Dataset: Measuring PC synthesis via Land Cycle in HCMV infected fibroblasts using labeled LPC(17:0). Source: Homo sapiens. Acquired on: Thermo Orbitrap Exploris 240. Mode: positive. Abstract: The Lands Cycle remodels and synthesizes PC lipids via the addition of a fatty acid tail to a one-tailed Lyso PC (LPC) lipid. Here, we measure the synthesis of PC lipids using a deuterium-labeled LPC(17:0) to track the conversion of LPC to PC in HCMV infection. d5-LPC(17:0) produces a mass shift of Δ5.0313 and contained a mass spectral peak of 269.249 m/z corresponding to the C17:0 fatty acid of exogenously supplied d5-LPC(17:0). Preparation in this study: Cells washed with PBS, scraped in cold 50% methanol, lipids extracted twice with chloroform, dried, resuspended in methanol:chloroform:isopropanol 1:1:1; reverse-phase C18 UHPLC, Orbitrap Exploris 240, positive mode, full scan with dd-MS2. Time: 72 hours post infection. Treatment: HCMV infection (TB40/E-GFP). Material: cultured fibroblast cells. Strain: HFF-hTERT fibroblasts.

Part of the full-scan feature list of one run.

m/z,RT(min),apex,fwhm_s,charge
894.634,8.97,1.1e5,4,-
868.760,8.97,1.1e5,5,-
766.654,8.97,1.1e5,11,-
813.544,8.97,1.0e5,8,-
823.490,8.97,1.0e5,4,-
586.592,8.97,1.0e5,5,-
679.431,8.97,9.6e4,3,-
409.162,8.97,9.2e4,18,-
490.228,8.98,9.6e4,57,-
681.706,8.99,1.3e5,3,-
676.660,8.99,1.2e5,4,-
626.235,8.99,1.0e5,18,-
784.666,9.00,1.5e5,6,1
603.532,9.01,6.3e5,9,1
664.588,9.02,6.8e5,5,1
563.540,9.02,6.1e5,5,1
828.729,9.02,4.3e5,4,-
682.671,9.02,3.9e5,8,1
646.608,9.02,3.2e5,4,1
619.491,9.02,2.6e5,23,-
582.554,9.02,2.4e5,6,1
606.618,9.02,2.3e5,5,-
598.577,9.02,1.4e5,12,1
817.652,9.02,1.0e5,8,-
850.711,9.03,4.4e5,4,-
669.543,9.03,4.1e5,5,1
748.682,9.03,3.7e5,4,1
645.618,9.03,3.5e5,5,-
725.749,9.03,2.4e5,4,1
668.655,9.03,2.3e5,5,1
729.713,9.03,2.2e5,4,1
600.556,9.03,1.7e5,4,1
855.731,9.03,9.8e4,7,-
674.646,9.05,3.7e5,4,1
710.666,9.05,2.7e5,5,1
650.575,9.05,2.4e5,5,1
339.289,9.05,2.3e5,6,1
768.690,9.05,1.4e5,4,1
665.569,9.05,1.4e5,10,-
610.580,9.05,1.2e5,7,1
623.561,9.05,1.1e5,4,-
325.274,9.05,9.6e4,8,-
283.263,9.05,9.6e4,4,-
661.517,9.05,9.4e4,5,1
605.551,9.06,1.0e6,6,1
871.698,9.06,2.8e5,11,-
656.636,9.06,2.6e5,4,1
536.540,9.06,2.4e5,3,-
682.635,9.06,2.2e5,6,1
744.708,9.06,1.6e5,6,-
696.626,9.06,1.5e5,5,1
775.768,9.06,1.0e5,3,-
882.634,9.06,9.2e4,6,-
675.554,9.07,6.1e5,6,1
509.456,9.08,1.6e5,6,1
786.636,9.08,1.3e5,8,1
792.671,9.08,1.1e5,16,-
672.627,9.09,7.1e5,4,1
751.765,9.09,6.5e5,4,1
632.634,9.09,5.6e5,4,1
870.695,9.09,5.0e5,12,-
581.550,9.09,4.4e5,6,-
740.676,9.09,3.4e5,7,-
756.699,9.09,2.8e5,6,-
777.762,9.09,2.1e5,4,1
852.682,9.09,1.4e5,14,-
875.726,9.09,1.3e5,11,1
592.676,9.09,1.2e5,5,1
676.641,9.09,1.2e5,4,1
690.604,9.09,1.0e5,9,1
872.702,9.09,9.2e4,11,-
737.750,9.10,1.1e6,4,1
772.274,9.10,6.0e5,4,1
862.711,9.10,3.3e5,4,1
763.745,9.10,1.9e5,4,1
662.626,9.10,9.5e4,3,-
840.729,9.11,3.0e5,4,1
723.734,9.11,1.9e5,4,1
590.551,9.14,3.5e5,4,-
511.412,9.14,1.9e5,4,1
878.699,9.14,1.6e5,15,1
607.567,9.14,1.1e5,5,1
812.652,9.14,9.1e4,6,-
670.671,9.15,1.2e6,4,1
644.634,9.15,1.2e6,4,1
313.274,9.15,5.4e5,4,1
763.766,9.15,4.4e5,4,1
656.655,9.15,1.9e5,4,1
678.604,9.15,1.9e5,5,1
714.682,9.15,1.4e5,6,1
586.577,9.15,1.3e5,4,1
789.762,9.15,1.2e5,4,-
635.539,9.15,9.4e4,3,-
750.698,9.16,2.0e5,9,1
327.289,9.16,1.8e5,6,-
628.623,9.16,1.3e5,4,1
683.559,9.16,1.1e5,5,1
633.619,9.16,1.1e5,4,-
628.587,9.17,7.7e5,5,1
684.629,9.17,7.3e5,6,1
666.603,9.17,3.7e5,8,1
671.560,9.17,2.3e5,7,1
698.666,9.17,1.3e5,7,1
546.561,9.17,1.2e5,4,1
631.566,9.17,1.0e5,9,1
633.543,9.18,7.4e5,6,1
712.682,9.18,6.4e5,6,1
831.731,9.18,2.8e5,11,1
896.710,9.18,1.2e5,16,1
621.630,9.18,1.2e5,4,-
649.592,9.19,1.4e5,6,1
593.551,9.20,8.5e5,4,1
631.614,9.21,1.5e5,4,1
415.394,9.23,1.5e5,4,-
858.695,9.23,1.0e5,14,-
906.260,9.24,6.2e5,4,1
413.266,9.24,5.0e5,28,1
620.634,9.24,4.4e5,4,1
617.548,9.26,3.4e5,6,1
577.556,9.26,2.5e5,6,1
765.761,9.26,1.4e5,3,1
864.729,9.26,1.0e5,6,1
852.646,9.26,1.0e5,4,1
660.628,9.27,5.4e5,4,1
739.765,9.27,4.1e5,4,1
595.567,9.27,3.4e5,5,1
696.687,9.27,2.6e5,5,1
830.664,9.27,2.5e5,4,1
654.603,9.27,2.2e5,6,1
659.559,9.27,1.6e5,6,1
738.698,9.27,1.3e5,6,-
739.702,9.27,1.1e5,6,-
586.577,9.27,9.4e4,4,-
536.577,9.28,9.3e4,4,-
517.496,9.29,1.5e5,4,1
646.650,9.30,9.5e4,4,-
664.660,9.32,1.1e6,4,1
686.642,9.32,2.8e5,4,1
765.782,9.32,2.1e5,4,1
889.741,9.32,1.2e5,11,-
791.778,9.32,1.1e5,4,1
676.641,9.33,2.6e5,4,1
740.616,9.33,1.3e5,4,1
688.601,9.33,1.1e5,4,1
737.750,9.34,6.2e5,4,1
777.761,9.34,6.1e5,4,1
709.718,9.34,1.9e5,4,1
614.623,9.34,1.4e5,4,1
723.733,9.34,1.4e5,4,1
776.765,9.34,1.3e5,4,-
694.682,9.34,1.2e5,6,1
763.746,9.34,1.0e5,3,1
679.431,9.35,6.0e5,4,1
780.551,9.35,4.5e5,4,1
471.214,9.35,9.2e4,56,-
692.618,9.37,1.6e5,6,-
803.778,9.37,9.5e4,3,-
675.554,9.38,1.1e6,4,1
605.548,9.38,1.1e6,4,1
676.660,9.38,9.4e5,4,1
658.649,9.38,7.1e5,4,1
684.686,9.38,6.9e5,4,1
481.425,9.38,4.4e5,5,1
327.289,9.38,3.6e5,4,1
777.784,9.38,3.2e5,3,1
884.710,9.38,1.5e5,14,-
561.486,9.38,1.4e5,3,-
699.646,9.38,1.3e5,3,-
565.555,9.39,1.2e6,4,1
740.676,9.39,7.6e5,6,-
712.645,9.39,5.7e5,6,1
556.530,9.39,4.4e5,4,1
283.263,9.39,2.1e5,5,-
697.610,9.39,1.3e5,7,-
854.699,9.39,1.2e5,14,-
600.592,9.39,1.1e5,3,-
641.627,9.39,1.0e5,9,-
693.723,9.40,4.4e5,5,1
691.565,9.40,3.1e5,7,-
1230.117,9.40,2.5e5,2,1
783.724,9.40,1.2e5,7,-
509.456,9.41,3.5e5,5,1
835.240,9.41,1.1e5,6,-
741.679,9.42,4.1e5,6,1
1300.122,9.42,3.4e5,4,1
732.534,9.42,2.9e5,6,1
580.602,9.42,2.7e5,4,1
423.456,9.42,2.6e5,4,-
1037.836,9.42,2.2e5,6,1
728.659,9.42,2.0e5,5,-
685.616,9.42,1.9e5,7,-
845.503,9.42,1.8e5,4,-
1023.748,9.42,1.4e5,4,1
393.291,9.42,1.2e5,11,-
663.532,9.43,1.3e6,6,1
669.614,9.43,1.0e6,6,-
686.610,9.43,6.7e5,4,1
709.529,9.43,5.9e5,4,1
705.516,9.43,5.4e5,6,1
656.618,9.43,5.0e5,5,1
